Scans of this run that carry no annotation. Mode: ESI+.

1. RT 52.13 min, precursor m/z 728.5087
146.980 100
184.071 37
413.201 2
441.232 3
523.464 46
545.446 86
668.478 2
669.437 69
728.509 44

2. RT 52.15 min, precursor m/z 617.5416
91.053 4
93.069 18
95.084 100
97.100 20
105.069 4
107.084 14
109.100 60
111.115 7
119.084 5
121.099 27
123.115 26
125.094 3
133.099 8
135.115 16
137.131 11
147.115 7
149.130 6
151.146 4
161.130 5
175.146 4
277.248 5
617.542 14

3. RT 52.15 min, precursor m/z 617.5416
151.132 13
163.184 11
175.099 16
189.164 15
213.197 12
249.136 12
251.308 12
259.281 14
263.114 17
267.328 23
273.271 17
277.279 93
279.302 21
287.295 19
313.327 13
327.278 28
333.263 100
341.386 14
361.385 42
543.565 19
561.537 14
599.542 28

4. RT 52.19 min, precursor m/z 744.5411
184.033 100
422.913 3
461.434 7
463.306 7
550.880 2
561.773 5
572.792 7
643.519 4
679.537 9
685.569 24
708.539 6
724.172 3
726.966 7
728.100 3
744.538 20

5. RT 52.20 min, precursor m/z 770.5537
183.966 100
552.428 12
711.506 3
752.547 2
770.554 18

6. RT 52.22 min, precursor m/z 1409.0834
685.725 2
703.593 58
706.542 72
717.541 4
720.521 7
886.701 3
889.590 100
890.395 3

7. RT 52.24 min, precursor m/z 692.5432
143.160 22
184.153 100
185.053 13
205.206 19
214.811 13
353.128 38
364.028 33
407.189 29
431.757 15
443.017 18
521.432 15
533.953 37
550.266 14
552.939 14
568.729 17
569.792 89
580.434 25
634.754 22
662.424 42
674.141 22
674.776 53
683.151 76

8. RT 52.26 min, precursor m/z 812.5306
95.084 2
120.964 3
184.070 100
207.995 19
208.997 2
341.300 10
385.267 3
428.286 2
605.536 3
627.525 13

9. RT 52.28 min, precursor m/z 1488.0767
706.541 69
707.525 3
720.623 12
732.572 5
756.676 5
780.741 2
782.548 100
783.591 3
796.700 13
889.659 5
965.694 5
967.695 2
1429.198 6

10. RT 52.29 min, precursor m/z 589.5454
121.163 31
155.083 29
209.093 31
225.246 72
251.198 56
263.229 77
264.072 34
264.985 38
280.279 39
289.325 60
297.071 35
307.371 100
319.362 38
347.406 44
349.422 38
367.244 36
503.025 29
529.349 44
532.397 31
553.668 33
571.414 74
572.600 31

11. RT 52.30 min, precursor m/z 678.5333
184.033 100
226.129 4
239.304 3
242.091 2
291.187 2
293.215 2
323.323 4
367.455 3
421.384 2
459.766 5
474.440 4
495.578 4
516.475 6
531.479 3
546.500 3
555.613 6
598.421 4
615.335 3
618.470 4
659.767 3
661.458 10
664.888 4

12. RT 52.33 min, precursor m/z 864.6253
480.799 8
495.350 6
540.595 50
581.701 9
582.537 10
584.457 8
679.802 6
681.872 8
706.672 9
763.653 6
768.568 11
779.529 26
782.921 8
789.396 8
804.261 6
805.553 33
806.515 32
808.673 16
826.800 8
846.620 30
847.549 30
864.635 100

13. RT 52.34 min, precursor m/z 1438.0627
706.539 97
707.556 6
720.546 12
730.521 4
731.771 8
732.568 100
733.616 3
746.533 15
889.561 6
915.651 6
917.758 3
1379.179 6

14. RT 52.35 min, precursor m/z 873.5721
283.034 25
285.064 6
436.322 7
531.505 20
548.661 7
551.356 6
588.423 7
589.511 15
590.995 11
591.700 28
598.278 10
613.632 100
629.693 7
688.588 13
745.637 7
786.411 24
788.875 9
814.697 8
854.846 6
855.556 31
856.645 9
866.896 7

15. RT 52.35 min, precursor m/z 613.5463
91.053 17
93.068 8
95.084 14
97.100 10
107.084 7
109.100 9
117.068 7
119.084 16
121.099 8
133.099 12
135.115 7
145.099 6
203.176 12
255.228 100
256.231 70
269.223 10
283.259 86
284.262 82
287.233 15
501.237 9
520.499 8
521.506 12

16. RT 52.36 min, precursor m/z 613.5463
130.992 8
157.060 9
169.211 7
171.111 8
183.213 10
203.213 30
215.209 7
253.222 12
255.307 35
256.292 27
269.186 100
271.248 18
283.235 51
284.235 49
287.275 31
309.304 28
327.317 18
343.339 9
357.028 8
381.349 14
557.397 13
595.398 10

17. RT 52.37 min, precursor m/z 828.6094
183.965 30
450.332 3
478.360 5
489.220 2
525.486 2
530.337 2
558.412 3
572.392 2
600.349 4
645.663 16
768.521 26
769.502 100
770.871 7
772.427 3
811.052 4

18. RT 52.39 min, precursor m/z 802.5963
262.994 15
417.414 17
455.333 50
476.141 43
490.237 23
521.803 32
608.328 30
630.706 20
664.996 34
674.627 25
683.544 25
702.599 19
711.557 36
728.775 31
742.560 64
743.497 100
746.259 18
754.836 25
759.565 82
772.446 17
783.898 20
784.838 94

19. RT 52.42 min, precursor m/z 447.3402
99.109 9
121.040 4
141.117 84
145.099 4
148.979 22
177.102 5
200.103 4
225.052 4
255.187 7
268.095 8
289.115 100
307.094 20
309.118 7
312.184 3
313.870 6
331.352 4
335.109 4
373.456 9
401.240 6
405.212 5
415.339 8
431.145 26

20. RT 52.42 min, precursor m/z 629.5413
91.053 11
93.069 32
95.084 67
97.064 8
97.100 24
105.068 9
107.084 25
109.100 51
111.115 10
119.084 12
121.100 41
123.115 25
131.084 11
133.100 13
135.115 21
137.130 11
163.146 8
173.130 9
267.265 8
339.286 9
341.301 78
629.541 100

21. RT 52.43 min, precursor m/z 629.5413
205.158 2
271.202 6
339.284 14
341.310 100
342.358 6
343.287 5
345.347 10
395.392 2

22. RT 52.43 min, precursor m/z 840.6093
184.039 71
305.868 10
325.210 11
438.315 8
549.118 19
601.339 10
612.361 15
655.652 50
657.562 44
658.373 11
712.767 11
742.726 20
753.646 13
755.635 61
766.480 16
780.644 21
781.620 100
782.678 20
794.331 10
807.812 18
822.513 51
823.579 19

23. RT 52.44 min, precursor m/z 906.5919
184.058 24
368.372 14
475.366 14
484.371 19
606.612 15
649.386 19
651.552 21
664.650 21
714.708 18
737.466 21
744.490 50
754.651 14
826.100 19
846.705 19
847.746 75
848.701 46
860.655 24
862.221 30
870.831 19
876.658 25
888.884 100
897.349 35

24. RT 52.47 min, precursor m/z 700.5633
184.070 13
252.265 11
264.264 100
282.275 13
520.498 4

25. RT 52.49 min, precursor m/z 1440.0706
706.581 79
707.594 92
708.569 19
720.603 12
721.570 14
722.651 3
732.582 81
733.567 100
734.575 27
746.603 12
747.629 15
748.680 4
889.579 4
890.607 7
915.645 4
916.718 8
1380.142 8
1381.028 4

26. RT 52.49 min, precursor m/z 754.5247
95.084 2
146.980 100
184.071 13
413.201 2
467.247 2
549.480 43
571.461 53
695.452 11
754.524 3

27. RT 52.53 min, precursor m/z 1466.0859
732.676 90
733.606 100
734.574 20
746.599 12
747.616 14
748.601 4
915.628 5
916.667 6
1406.092 4
1407.101 2

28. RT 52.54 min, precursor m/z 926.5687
283.155 70
284.139 17
303.060 22
485.349 19
560.679 17
564.311 24
585.428 18
603.967 34
628.616 19
644.582 39
664.612 18
666.664 25
689.948 17
732.680 99
790.630 18
803.799 23
813.873 23
867.980 20
868.652 32
890.415 34
907.839 22
908.841 100

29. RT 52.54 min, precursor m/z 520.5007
252.265 12
256.260 2
264.265 100
282.275 21
502.489 3
520.498 3

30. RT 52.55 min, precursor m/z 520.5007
247.176 3
256.314 7
264.250 66
282.235 29
490.575 11
502.570 100
503.270 3

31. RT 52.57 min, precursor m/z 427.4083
72.948 9
137.119 24
141.049 27
186.191 10
208.241 18
232.984 5
244.070 11
269.292 19
278.308 32
283.303 11
327.043 27
330.169 9
341.684 32
348.179 14
371.200 9
408.725 11
409.364 100

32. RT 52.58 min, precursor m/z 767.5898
183.984 100
185.028 16
265.179 6
293.247 11
303.248 5
321.352 7
331.267 7
339.396 3
349.331 9
429.387 4
475.460 10
485.414 9
503.466 7
529.781 8
557.637 7
561.670 3
584.334 5
585.898 4
605.851 6
631.602 15
669.423 4
708.556 18

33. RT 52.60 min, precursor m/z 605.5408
93.069 8
95.084 77
96.088 3
97.100 39
107.084 8
109.100 50
111.115 18
121.100 19
123.115 28
125.131 4
135.115 19
137.130 11
149.130 12
151.146 6
163.146 6
165.161 4
239.233 5
247.239 6
265.249 14
267.265 4
293.280 8
605.543 100

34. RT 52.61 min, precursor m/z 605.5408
137.055 9
149.080 7
151.085 8
163.123 9
239.178 21
247.164 20
249.308 7
265.202 100
266.233 10
267.305 54
275.327 15
293.258 72
294.294 7
297.290 6
320.315 10
321.259 44
322.266 8
341.295 6
349.271 30
530.597 9
531.531 39
549.342 22

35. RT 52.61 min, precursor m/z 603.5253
93.069 2
95.084 15
97.100 7
107.084 3
109.100 11
111.115 4
121.100 5
123.115 8
135.115 6
137.131 4
149.130 4
151.146 2
161.130 2
163.146 2
175.145 2
245.223 2
247.238 3
263.233 6
265.249 8
267.264 3
341.301 2
603.526 100

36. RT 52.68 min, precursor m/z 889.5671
271.245 50
283.029 100
284.019 31
421.115 16
462.479 11
546.958 45
605.501 44
607.503 46
627.539 29
629.652 50
706.977 26
707.668 22
726.661 15
754.557 13
760.329 20
802.549 11
804.693 11
830.570 45
833.553 17
854.828 20
858.688 34
871.495 46

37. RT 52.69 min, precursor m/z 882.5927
184.118 82
313.279 65
334.173 14
367.060 10
459.961 28
500.209 36
513.380 67
524.557 20
555.800 16
627.782 100
653.289 23
697.809 67
732.808 12
737.661 64
742.649 46
784.548 36
795.604 72
822.970 19
823.975 23
847.264 26
863.750 38
864.718 47

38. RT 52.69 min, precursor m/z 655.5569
91.053 46
93.069 32
95.084 73
97.100 27
105.069 41
107.084 21
109.100 46
111.115 12
117.068 13
119.084 48
121.099 24
123.115 26
131.084 22
133.099 38
135.115 13
137.130 10
145.099 15
147.115 18
161.130 12
203.176 25
267.264 10
655.556 100

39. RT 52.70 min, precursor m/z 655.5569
145.038 10
171.053 7
173.143 10
175.090 7
185.143 9
187.076 12
189.078 8
199.113 8
201.114 11
203.114 22
215.064 16
241.155 6
267.262 18
297.254 27
315.304 17
325.268 9
341.311 74
353.298 15
371.290 100
581.680 11
599.572 7
637.622 6

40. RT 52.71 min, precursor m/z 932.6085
268.909 19
590.787 22
644.933 27
660.213 14
690.757 26
702.677 14
732.528 13
737.974 17
750.605 14
761.680 14
782.093 100
788.484 20
793.342 17
829.381 13
872.380 22
873.700 13
874.734 55
877.575 56
891.113 19
896.641 24
914.854 95
915.910 35

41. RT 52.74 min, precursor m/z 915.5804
341.330 7
371.412 7
418.226 2
469.233 3
551.694 2
573.512 2
583.358 3
653.620 3
655.570 100
656.383 3
661.549 2
732.600 37
735.780 5
857.708 5
897.598 7

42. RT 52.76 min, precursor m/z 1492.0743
707.743 4
732.656 100
733.688 43
734.646 24
746.550 17
747.672 9
756.814 8
757.650 8
758.648 48
759.598 44
760.600 85
772.624 7
773.643 9
774.736 9
785.691 6
786.779 10
915.707 6
942.653 7
943.744 5
969.772 11
1432.081 6
1432.997 4

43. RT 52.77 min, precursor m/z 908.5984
311.190 20
389.089 32
399.109 28
430.298 32
544.201 23
570.376 22
573.244 22
626.332 21
649.620 31
725.640 32
735.493 32
746.570 41
771.583 26
791.065 31
849.037 88
849.689 54
850.616 100
863.990 42
875.057 26
880.991 37
890.713 34
891.971 21

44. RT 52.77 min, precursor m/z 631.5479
91.053 23
93.069 65
94.072 21
95.084 100
96.088 27
97.100 33
105.069 15
107.084 37
108.087 16
109.100 58
110.103 16
111.115 15
119.084 15
121.099 47
122.102 14
123.115 20
131.084 13
135.115 28
149.130 13
341.299 23
342.303 32
343.305 21

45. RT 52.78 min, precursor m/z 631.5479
146.184 3
205.088 3
247.211 3
250.188 3
265.266 5
269.266 4
272.258 5
273.276 7
289.263 4
293.303 3
319.017 4
321.301 3
341.370 50
342.312 100
343.316 68
346.260 3
347.423 5
349.345 3
349.947 3
379.191 3
469.402 5
613.630 3

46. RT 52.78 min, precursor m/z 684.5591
252.265 11
253.268 11
254.272 4
256.260 3
264.265 95
265.268 100
266.272 35
282.275 10
283.278 10
284.281 4
492.497 3
504.499 4
505.509 3
506.513 6
521.506 2
522.508 5
684.563 3

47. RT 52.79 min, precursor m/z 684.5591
256.218 5
264.260 52
265.274 72
266.249 14
427.699 2
429.289 5
445.440 9
490.727 3
492.433 2
502.595 35
503.569 100
504.652 63
521.594 26
522.645 27
665.630 3

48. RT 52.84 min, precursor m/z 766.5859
184.043 100
226.954 4
286.183 8
320.105 16
320.928 9
345.151 9
348.295 5
480.523 6
481.307 4
556.590 7
557.629 4
562.688 3
583.540 18
603.608 3
612.797 6
627.240 4
647.420 8
684.426 17
690.004 7
707.620 3
733.451 9
748.514 7

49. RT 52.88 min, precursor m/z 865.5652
180.209 16
281.174 23
326.662 45
439.428 20
474.083 21
522.613 22
531.537 44
532.188 18
554.301 19
584.294 33
683.581 36
708.962 16
717.867 22
740.031 34
740.673 23
756.309 14
771.490 16
779.624 17
786.194 16
846.182 19
848.757 100
862.176 15

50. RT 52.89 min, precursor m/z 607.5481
93.069 6
95.084 49
96.088 19
97.100 26
98.103 10
109.100 32
110.103 16
111.115 13
112.119 6
121.100 15
122.103 6
123.115 15
124.119 8
135.115 15
136.118 8
137.130 6
149.131 6
150.134 5
248.242 5
265.249 8
266.252 11
607.548 100

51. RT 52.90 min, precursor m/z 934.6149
286.995 3
624.019 3
629.657 100
694.916 2
699.630 3
708.636 3
802.060 2
822.722 3
847.771 3
856.600 4
858.724 2
874.760 4
876.606 7
877.627 3
893.356 3
901.179 12
904.580 5
916.925 6
917.830 4
918.659 3

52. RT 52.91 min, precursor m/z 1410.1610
678.599 9
679.598 6
705.614 100
706.615 79
719.656 5
720.614 4
732.537 7
733.580 4
887.845 3
888.703 44
889.666 58
890.794 2

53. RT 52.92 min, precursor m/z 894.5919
208.809 20
236.731 17
311.291 64
369.415 33
488.075 18
497.319 30
502.288 18
524.208 38
527.671 29
572.108 29
611.776 63
640.149 51
709.678 73
711.511 100
733.146 24
737.185 23
748.343 21
784.242 19
823.390 55
833.637 27
859.721 75
888.612 28

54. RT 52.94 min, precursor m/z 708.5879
124.998 2
184.071 100
185.074 32
186.075 21

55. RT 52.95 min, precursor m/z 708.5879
184.007 100
185.061 33
186.000 22
187.004 6
690.710 9
691.590 3

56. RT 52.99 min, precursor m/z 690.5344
173.125 7
184.044 87
282.289 6
339.210 3
367.393 6
378.264 3
380.358 4
425.400 8
463.481 3
507.445 14
537.472 11
548.032 2
552.406 6
566.314 15
585.665 4
605.703 15
627.949 4
630.554 75
631.581 100
652.966 8
667.735 4
672.428 13

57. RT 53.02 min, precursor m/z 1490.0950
732.602 93
733.601 35
734.432 2
746.623 15
747.690 5
758.574 100
759.588 40
772.641 14
773.691 5
915.662 4
916.748 3
941.703 6
942.755 2
1431.190 5
1432.169 4

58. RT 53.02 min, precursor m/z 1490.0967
732.581 100
733.572 5
746.574 14
756.581 4
757.908 10
758.596 97
772.618 14
783.635 2
915.701 6
941.651 6
1431.102 5

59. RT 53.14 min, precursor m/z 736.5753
183.972 100
185.064 16
186.088 15
187.068 2
482.445 3
483.350 4
677.450 5
707.167 3
718.589 8

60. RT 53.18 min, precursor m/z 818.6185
184.007 80
185.051 10
186.087 24
294.250 12
324.708 10
449.861 20
562.329 8
569.423 8
579.102 8
604.749 17
633.413 30
635.394 13
678.123 15
704.339 10
721.848 16
738.813 9
756.960 14
759.492 100
785.332 8
800.716 57
801.918 9
803.151 11

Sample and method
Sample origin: Homo sapiens
Instrument: LTQ Orbitrap Velos
Time: 36 h
Treatment: pandemic H1N1 influenza virus (Cal04)
Strain: Calu-3
Method: lipidomics LC-MS/MS, positive mode, C18 column, LTQ Orbitrap Velos
Extract: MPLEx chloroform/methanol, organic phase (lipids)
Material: cultured lung cells, lipid extract
Data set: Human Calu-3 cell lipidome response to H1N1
